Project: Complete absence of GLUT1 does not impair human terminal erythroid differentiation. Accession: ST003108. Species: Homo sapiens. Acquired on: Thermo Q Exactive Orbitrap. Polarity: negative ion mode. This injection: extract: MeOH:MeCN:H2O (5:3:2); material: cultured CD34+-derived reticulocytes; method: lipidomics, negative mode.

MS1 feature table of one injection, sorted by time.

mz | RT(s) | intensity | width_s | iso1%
196.0972 | 102 | 1.4e4 | 44 | -
279.1715 | 102 | 1.4e4 | 6 | -
244.1552 | 102 | 1.4e4 | 17 | -
134.0347 | 102 | 1.4e4 | 25 | -
250.1560 | 102 | 1.4e4 | 22 | -
241.1190 | 102 | 1.3e4 | 4 | -
895.1544 | 102 | 1.3e4 | 8 | -
136.0503 | 102 | 1.3e4 | 4 | -
257.1395 | 102 | 1.2e4 | 22 | -
239.1650 | 102 | 1.1e4 | 14 | -
158.0893 | 102 | 1.1e4 | 18 | -
192.9807 | 102 | 1.1e4 | 16 | -
201.1490 | 102 | 1.1e4 | 16 | -
401.3022 | 103 | 9.2e4 | 3 | 22
219.0067 | 103 | 2.6e4 | 52 | -
594.3411 | 103 | 2.6e4 | 5 | -
174.1127 | 103 | 2.2e4 | 51 | -
271.9406 | 103 | 2.2e4 | 49 | -
583.3272 | 103 | 1.8e4 | 2 | -
284.1615 | 103 | 1.7e4 | 42 | -
1117.2120 | 103 | 1.5e4 | 25 | -
273.1348 | 103 | 1.4e4 | 15 | -
132.0442 | 103 | 1.4e4 | 15 | -
175.9616 | 103 | 1.3e4 | 26 | -
160.0969 | 103 | 1.3e4 | 17 | -
256.1999 | 103 | 1.3e4 | 10 | -
227.9895 | 103 | 1.2e4 | 27 | -
182.1178 | 103 | 1.1e4 | 17 | -
227.1398 | 103 | 1.1e4 | 8 | -
367.2125 | 103 | 9.8e3 | 6 | -
370.9230 | 103 | 9.7e3 | 4 | -
214.1525 | 103 | 9.7e3 | 6 | -
411.2387 | 104 | 1.5e5 | 3 | 23
465.2490 | 104 | 1.2e5 | 2 | 33
220.1463 | 104 | 3.0e4 | 5 | -
560.2709 | 104 | 2.9e4 | 1 | -
307.0779 | 104 | 1.5e4 | 7 | -
146.0811 | 104 | 1.5e4 | 22 | -
281.2122 | 104 | 1.5e4 | 4 | -
325.2386 | 104 | 1.4e4 | 4 | -
803.1050 | 104 | 1.2e4 | 3 | -
267.2330 | 104 | 1.1e4 | 8 | -
456.2241 | 104 | 7.5e4 | 2 | 25
221.1543 | 104 | 4.5e4 | 21 | -
663.3388 | 104 | 3.7e4 | 2 | -
589.1242 | 104 | 2.3e4 | 4 | -
469.2437 | 104 | 2.0e4 | 2 | -
289.0871 | 104 | 1.4e4 | 6 | -
309.1457 | 104 | 2.3e4 | 6 | -
277.1449 | 105 | 4.3e4 | 3 | -
920.4224 | 105 | 1.4e4 | 2 | -
960.4906 | 105 | 6.8e4 | 2 | 59
409.2231 | 105 | 4.3e4 | 3 | -
225.1492 | 105 | 2.2e4 | 27 | -
323.1865 | 106 | 1.0e5 | 2 | -
719.3444 | 106 | 9.5e4 | 3 | 51
549.3073 | 106 | 5.6e4 | 2 | -
506.9895 | 106 | 3.9e4 | 2 | -
392.9770 | 106 | 3.2e4 | 2 | -
557.3126 | 106 | 3.1e4 | 2 | -
534.9847 | 106 | 3.0e4 | 2 | -
621.3103 | 106 | 1.8e4 | 2 | -
722.3198 | 106 | 1.6e4 | 2 | -
295.1552 | 106 | 1.6e4 | 3 | -
1175.1791 | 106 | 1.4e4 | 31 | -
226.1194 | 106 | 8.1e3 | 3 | -
659.3231 | 106 | 2.1e4 | 3 | -
212.8490 | 106 | 1.3e4 | 10 | -
171.0767 | 106 | 1.1e4 | 3 | -
294.1791 | 107 | 3.6e4 | 6 | -
261.1501 | 107 | 3.3e4 | 3 | -
894.1571 | 107 | 1.1e4 | 16 | -
180.0771 | 107 | 9.7e3 | 5 | -
255.2188 | 107 | 9.2e3 | 6 | -
201.0152 | 107 | 9.0e3 | 8 | -
141.0179 | 107 | 8.9e3 | 7 | -
669.4014 | 107 | 1.0e5 | 2 | 43
805.4752 | 107 | 4.5e4 | 2 | -
291.1967 | 107 | 2.8e4 | 3 | -
325.0784 | 107 | 2.0e4 | 4 | -
219.1750 | 107 | 1.8e4 | 2 | -
451.1279 | 107 | 1.8e4 | 2 | -
195.0770 | 107 | 1.0e4 | 10 | -
445.1997 | 107 | 6.0e4 | 3 | -
583.3282 | 107 | 3.6e4 | 2 | -
826.5445 | 107 | 3.6e4 | 7 | 52
448.1743 | 107 | 2.2e4 | 2 | -
315.2541 | 108 | 7.6e4 | 3 | -
236.1409 | 108 | 4.3e4 | 4 | -
283.1553 | 108 | 3.2e4 | 2 | -
456.2242 | 108 | 2.1e4 | 2 | -
183.0767 | 108 | 1.6e4 | 35 | -
180.1134 | 108 | 1.0e4 | 5 | -
353.2317 | 108 | 9.2e3 | 6 | -
245.1395 | 108 | 8.2e3 | 3 | -
313.2386 | 108 | 4.8e4 | 5 | -
407.2440 | 108 | 3.4e4 | 2 | -
399.2753 | 108 | 1.6e4 | 5 | -
157.0496 | 108 | 1.1e4 | 4 | -
132.9223 | 108 | 9.1e3 | 4 | -
241.1191 | 108 | 8.2e3 | 2 | -
569.3489 | 109 | 6.8e4 | 2 | -
307.1588 | 109 | 3.4e4 | 2 | 34
348.2756 | 109 | 1.8e4 | 7 | -
209.1541 | 109 | 1.5e4 | 15 | -
465.2858 | 109 | 3.7e4 | 2 | -
243.1964 | 109 | 3.6e4 | 9 | -
199.1082 | 109 | 1.3e4 | 9 | -
1159.1685 | 109 | 1.2e4 | 8 | -
218.9986 | 109 | 1.1e4 | 6 | -
775.3707 | 110 | 1.9e4 | 3 | -
305.0232 | 110 | 1.2e4 | 9 | -
242.1396 | 110 | 1.2e4 | 19 | -
167.1180 | 110 | 9.4e3 | 4 | -
483.2754 | 110 | 9.4e4 | 2 | 29
489.2497 | 110 | 7.3e4 | 6 | 34
279.1966 | 110 | 3.0e4 | 2 | -
347.1510 | 110 | 1.9e4 | 2 | -
1157.1686 | 110 | 1.0e4 | 7 | -
437.2545 | 111 | 1.6e5 | 2 | 26
350.1256 | 111 | 3.7e4 | 2 | -
299.0266 | 111 | 2.7e4 | 4 | -
251.1650 | 111 | 1.1e4 | 3 | -
895.1551 | 111 | 8.1e3 | 2 | -
497.3120 | 111 | 2.4e4 | 2 | -
551.3020 | 111 | 1.7e4 | 2 | -
567.2603 | 111 | 1.6e4 | 3 | -
205.0976 | 111 | 1.2e4 | 14 | -
301.1660 | 111 | 9.5e3 | 4 | -
237.9780 | 111 | 9.0e3 | 6 | -
243.1349 | 111 | 8.8e3 | 4 | -
1345.7229 | 112 | 2.2e4 | 2 | -
1345.3889 | 112 | 1.9e4 | 2 | -
299.2229 | 112 | 1.0e4 | 3 | -
267.1967 | 112 | 3.2e4 | 22 | -
497.2911 | 112 | 2.9e4 | 2 | -
355.2492 | 112 | 1.6e4 | 8 | -
430.8706 | 112 | 1.2e4 | 4 | -
208.0974 | 112 | 1.1e4 | 7 | -
237.9500 | 112 | 8.2e3 | 3 | -
377.2335 | 112 | 6.3e4 | 3 | -
516.2732 | 112 | 2.3e4 | 4 | -
238.9125 | 112 | 2.0e4 | 12 | -
221.0815 | 112 | 1.3e4 | 15 | -
183.0112 | 112 | 1.2e4 | 2 | -
148.9691 | 112 | 1.1e4 | 5 | -
322.1774 | 112 | 1.1e4 | 7 | -
237.1243 | 112 | 1.0e4 | 7 | -
382.1305 | 113 | 1.5e4 | 2 | -
428.8736 | 113 | 1.2e4 | 4 | -
327.1928 | 113 | 1.0e4 | 4 | -
168.0770 | 113 | 9.1e3 | 9 | -
217.0135 | 113 | 8.2e3 | 3 | -
585.2861 | 113 | 1.9e4 | 2 | -
811.5327 | 113 | 9.9e3 | 4 | -
350.2103 | 114 | 6.3e4 | 12 | -
325.2385 | 114 | 9.1e3 | 4 | -
501.1347 | 114 | 2.8e4 | 3 | -
495.2156 | 114 | 2.0e4 | 6 | -
238.9480 | 114 | 1.2e4 | 12 | -
291.1968 | 114 | 5.5e4 | 3 | -
184.1335 | 114 | 1.1e4 | 4 | -
255.1602 | 114 | 1.1e4 | 4 | -
132.0442 | 114 | 1.0e4 | 7 | -
192.0772 | 114 | 9.3e3 | 4 | -
267.1353 | 114 | 9.0e3 | 3 | -
235.1702 | 115 | 2.6e4 | 2 | -
305.1762 | 115 | 2.2e4 | 2 | -
877.1428 | 115 | 1.1e4 | 3 | -
169.0610 | 115 | 1.0e4 | 15 | -
447.1343 | 115 | 8.8e3 | 5 | -
551.3226 | 115 | 3.0e4 | 2 | -
383.2804 | 115 | 1.3e4 | 4 | -
815.1802 | 115 | 1.2e4 | 9 | -
153.0547 | 115 | 9.9e3 | 3 | -
835.4282 | 116 | 1.6e4 | 2 | -
146.0713 | 116 | 1.1e4 | 6 | -
339.2540 | 116 | 1.1e4 | 5 | -
192.9808 | 116 | 1.0e4 | 3 | -
269.1761 | 116 | 9.0e3 | 3 | -
314.0780 | 116 | 1.2e5 | 2 | -
315.0753 | 116 | 7.5e4 | 2 | -
298.0462 | 116 | 5.7e4 | 3 | -
299.0439 | 116 | 4.9e4 | 3 | -
367.2128 | 116 | 4.6e4 | 3 | -
281.2124 | 116 | 1.6e4 | 20 | -
323.1687 | 117 | 3.5e4 | 6 | -
321.1744 | 117 | 2.7e4 | 3 | -
211.0973 | 117 | 1.1e4 | 6 | -
222.9519 | 117 | 1.1e4 | 6 | -
293.2125 | 118 | 4.3e4 | 7 | -
387.0609 | 118 | 3.3e4 | 2 | -
516.2733 | 118 | 1.6e4 | 2 | -
279.1716 | 118 | 9.7e3 | 2 | -
137.0344 | 118 | 9.1e3 | 11 | -
754.4515 | 118 | 1.6e4 | 3 | -
239.1650 | 118 | 1.2e4 | 12 | -
182.8607 | 118 | 1.1e4 | 14 | -
451.2703 | 119 | 8.0e4 | 2 | 34
543.2971 | 119 | 3.8e4 | 2 | -
219.9771 | 119 | 2.0e4 | 51 | -
899.4105 | 119 | 2.0e4 | 2 | -
817.1563 | 119 | 1.5e4 | 7 | -
211.9288 | 119 | 1.2e4 | 24 | -
237.9501 | 119 | 1.2e4 | 2 | -
180.0771 | 119 | 8.4e3 | 4 | -
291.1604 | 119 | 1.4e5 | 2 | 20
247.1702 | 119 | 1.1e5 | 3 | -
539.3384 | 119 | 1.1e5 | 2 | 37
497.2912 | 119 | 8.5e4 | 2 | 30
913.4259 | 119 | 4.9e4 | 3 | 44
327.2543 | 119 | 3.4e4 | 5 | -
501.6654 | 119 | 2.6e4 | 4 | -
249.1859 | 119 | 2.5e4 | 2 | -
294.1788 | 119 | 1.3e4 | 3 | -
397.3324 | 119 | 1.2e4 | 3 | -
519.2964 | 119 | 1.0e5 | 3 | 37
279.1638 | 119 | 8.5e4 | 3 | 20
492.2197 | 119 | 5.1e4 | 3 | 60
197.1540 | 119 | 5.0e4 | 16 | -
257.2122 | 119 | 4.2e4 | 6 | -
211.1698 | 119 | 3.7e4 | 22 | -
675.4119 | 119 | 3.4e4 | 2 | -
237.1131 | 119 | 1.8e4 | 2 | -
595.1213 | 119 | 1.2e4 | 4 | -
520.2317 | 119 | 1.1e4 | 3 | -
226.1195 | 119 | 8.5e3 | 3 | -
506.3487 | 120 | 6.4e4 | 3 | 40
238.9480 | 120 | 1.1e4 | 4 | -
537.3224 | 120 | 1.7e5 | 2 | 33
701.3335 | 120 | 9.5e4 | 3 | 44
413.2099 | 120 | 6.2e4 | 2 | -
319.2279 | 120 | 4.2e4 | 4 | -
493.3323 | 120 | 3.6e4 | 2 | -
432.1791 | 120 | 2.3e4 | 3 | -
543.2160 | 120 | 1.9e4 | 3 | -
321.2200 | 120 | 1.6e4 | 2 | -
200.1286 | 120 | 1.2e4 | 19 | -
396.1460 | 121 | 5.2e4 | 3 | -
393.2648 | 121 | 4.4e4 | 2 | -
477.2138 | 121 | 3.3e4 | 5 | -
491.2119 | 121 | 2.5e4 | 3 | -
195.8546 | 121 | 2.0e4 | 36 | -
875.1461 | 121 | 1.9e4 | 33 | -
557.3495 | 121 | 1.9e4 | 2 | -
415.2073 | 121 | 1.8e4 | 2 | -
154.0975 | 121 | 1.7e4 | 45 | -
883.4183 | 121 | 1.2e4 | 3 | -
815.1794 | 121 | 1.2e4 | 11 | -
245.1503 | 121 | 1.1e4 | 6 | -
192.1022 | 121 | 9.4e3 | 2 | -
593.3335 | 121 | 6.3e4 | 2 | -
393.1719 | 121 | 5.4e4 | 3 | -
180.9227 | 121 | 5.2e4 | 84 | -
656.3289 | 121 | 3.8e4 | 2 | -
182.9206 | 121 | 3.1e4 | 53 | -
301.1812 | 121 | 3.1e4 | 2 | -
162.0603 | 121 | 3.0e4 | 3 | -
183.0111 | 121 | 2.5e4 | 2 | -
555.3332 | 121 | 2.3e4 | 2 | -
703.4069 | 121 | 2.0e4 | 2 | -
246.8949 | 121 | 1.5e4 | 7 | -
969.1913 | 121 | 1.1e4 | 8 | -
507.3116 | 122 | 8.2e4 | 3 | 38
555.2969 | 122 | 2.7e4 | 2 | -
505.2278 | 122 | 2.1e4 | 4 | -
197.8515 | 122 | 2.1e4 | 38 | -
939.4414 | 122 | 1.8e4 | 3 | -
223.1699 | 122 | 1.8e4 | 3 | -
227.1398 | 122 | 1.0e4 | 13 | -
212.8489 | 122 | 1.0e4 | 2 | -
220.1088 | 122 | 1.0e4 | 2 | -
182.1178 | 122 | 1.0e4 | 8 | -
441.2527 | 122 | 1.3e5 | 3 | 22
605.3336 | 122 | 1.0e5 | 2 | 39
485.2790 | 122 | 7.8e4 | 2 | 29
325.0784 | 122 | 5.8e4 | 4 | -
529.3049 | 122 | 3.9e4 | 2 | -
573.3304 | 122 | 2.1e4 | 2 | -
549.3227 | 122 | 1.7e4 | 2 | -
291.2002 | 122 | 7.8e4 | 4 | 16
551.3018 | 122 | 5.4e4 | 2 | -
512.2352 | 122 | 1.9e4 | 4 | -
445.2959 | 122 | 1.7e4 | 3 | -
203.9994 | 122 | 1.4e4 | 31 | -
199.8500 | 122 | 1.0e4 | 5 | -
181.0862 | 122 | 1.0e4 | 6 | -
579.3332 | 123 | 3.3e4 | 2 | -
228.9789 | 123 | 3.0e4 | 73 | -
373.0452 | 123 | 2.5e4 | 3 | -
164.0707 | 123 | 1.4e4 | 35 | -
146.0812 | 123 | 1.1e4 | 5 | -
197.0814 | 123 | 1.0e4 | 8 | -
675.1869 | 123 | 3.4e4 | 21 | -
544.3043 | 123 | 3.4e4 | 5 | -
392.1479 | 123 | 2.5e4 | 2 | -
174.9331 | 123 | 1.8e4 | 25 | -
690.1789 | 123 | 1.7e4 | 11 | -
591.3177 | 123 | 1.6e4 | 3 | -
648.1683 | 123 | 1.4e4 | 6 | -
633.1757 | 123 | 1.1e4 | 7 | -
533.2918 | 124 | 5.5e4 | 2 | -
429.3013 | 124 | 3.8e4 | 2 | -
527.3383 | 124 | 2.7e4 | 2 | -
547.3068 | 124 | 2.4e4 | 2 | -
408.1425 | 124 | 1.7e4 | 3 | -
521.3122 | 124 | 1.4e4 | 2 | -
595.2893 | 124 | 2.9e4 | 2 | -
337.1847 | 124 | 2.5e4 | 6 | -
565.3382 | 124 | 2.1e4 | 2 | -
669.4011 | 124 | 1.7e4 | 2 | -
211.9187 | 124 | 1.1e4 | 4 | -
175.0868 | 124 | 9.4e3 | 6 | -
306.0766 | 125 | 1.4e5 | 3 | 12
929.5795 | 125 | 6.4e4 | 2 | 56
495.3692 | 125 | 2.8e4 | 2 | -
321.2435 | 125 | 2.6e4 | 5 | -
407.2655 | 125 | 1.3e4 | 3 | -
657.4015 | 125 | 8.2e4 | 2 | 46
690.2147 | 125 | 7.4e4 | 17 | 49
421.2267 | 125 | 7.0e4 | 2 | -
475.2623 | 125 | 3.1e4 | 2 | -
364.2260 | 125 | 2.9e4 | 11 | -
352.1157 | 125 | 2.7e4 | 2 | -
703.4066 | 125 | 2.4e4 | 2 | -
368.1114 | 125 | 1.9e4 | 3 | -
235.1701 | 125 | 1.7e4 | 3 | -
237.1129 | 125 | 1.1e4 | 4 | -
585.3437 | 126 | 1.5e5 | 2 | 42
674.1838 | 126 | 7.6e4 | 21 | -
761.3911 | 126 | 7.6e4 | 3 | 61
611.0370 | 126 | 7.4e4 | 2 | -
281.1736 | 126 | 6.3e4 | 3 | -
295.1552 | 126 | 5.9e4 | 2 | -
540.3414 | 126 | 5.0e4 | 3 | -
374.3277 | 126 | 4.8e4 | 3 | -
323.1899 | 126 | 3.3e4 | 3 | -
299.2229 | 126 | 2.8e4 | 11 | -
168.8353 | 126 | 1.8e4 | 37 | -
923.4469 | 126 | 1.7e4 | 2 | -
210.9494 | 126 | 1.4e4 | 26 | -
538.3279 | 126 | 1.4e4 | 4 | -
601.3388 | 126 | 1.3e4 | 4 | -
365.2333 | 126 | 1.5e5 | 2 | -
329.1611 | 126 | 8.7e4 | 2 | -
555.2730 | 126 | 7.3e4 | 4 | 28
220.1464 | 126 | 3.5e4 | 3 | -
273.1349 | 126 | 2.9e4 | 3 | -
389.1823 | 126 | 2.1e4 | 2 | -
602.3324 | 126 | 1.7e4 | 2 | -
275.1655 | 126 | 1.6e4 | 9 | -
172.8294 | 126 | 1.4e4 | 22 | -
231.1429 | 126 | 1.4e4 | 31 | -
1115.2126 | 126 | 1.3e4 | 9 | -
227.1398 | 126 | 1.0e4 | 3 | -
567.2967 | 127 | 1.1e5 | 3 | 42
555.3331 | 127 | 8.4e4 | 4 | 38
526.3145 | 127 | 5.9e4 | 2 | -
589.3388 | 127 | 4.3e4 | 4 | 31
940.5753 | 127 | 3.4e4 | 2 | -
540.2945 | 127 | 3.1e4 | 2 | -
632.1728 | 127 | 2.8e4 | 20 | -
570.3220 | 127 | 2.6e4 | 4 | -
652.3339 | 127 | 2.2e4 | 2 | -
618.3287 | 127 | 1.5e4 | 3 | -
367.2853 | 127 | 1.5e4 | 5 | -
531.2730 | 127 | 1.7e5 | 5 | 28
694.3590 | 127 | 5.1e4 | 2 | 41
167.0704 | 127 | 1.4e4 | 9 | -
253.1445 | 127 | 1.1e4 | 7 | -
561.2510 | 127 | 7.8e4 | 3 | 38
341.2697 | 127 | 3.2e4 | 3 | -
549.3226 | 127 | 2.1e4 | 2 | -
655.3856 | 128 | 6.0e4 | 4 | 46
611.3957 | 128 | 2.9e4 | 4 | -
631.3496 | 128 | 2.4e4 | 4 | -
383.2804 | 128 | 1.7e4 | 11 | -
262.1562 | 128 | 1.2e4 | 5 | -
242.1395 | 128 | 1.1e4 | 3 | -
407.1874 | 128 | 7.1e4 | 3 | -
410.1619 | 128 | 7.1e4 | 3 | -
718.3814 | 128 | 4.7e4 | 4 | 52
424.2471 | 128 | 3.6e4 | 2 | -
622.3361 | 128 | 3.1e4 | 2 | -
183.0111 | 128 | 3.0e4 | 2 | -
904.5563 | 128 | 2.8e4 | 6 | -
525.3225 | 128 | 2.7e4 | 2 | -
380.2578 | 128 | 2.3e4 | 17 | -
367.2158 | 128 | 2.1e4 | 2 | -
227.1076 | 128 | 1.9e4 | 45 | -
311.2230 | 128 | 1.4e4 | 6 | -
893.1561 | 128 | 1.3e4 | 18 | -
242.0053 | 128 | 1.2e4 | 31 | -
217.8777 | 129 | 1.4e5 | 41 | -
283.2280 | 129 | 8.5e4 | 11 | 26
171.8844 | 129 | 8.2e4 | 41 | -
219.8748 | 129 | 4.6e4 | 27 | -
235.9782 | 129 | 4.5e4 | 2 | -
147.7889 | 129 | 4.4e4 | 3 | -
699.4119 | 129 | 4.1e4 | 2 | -
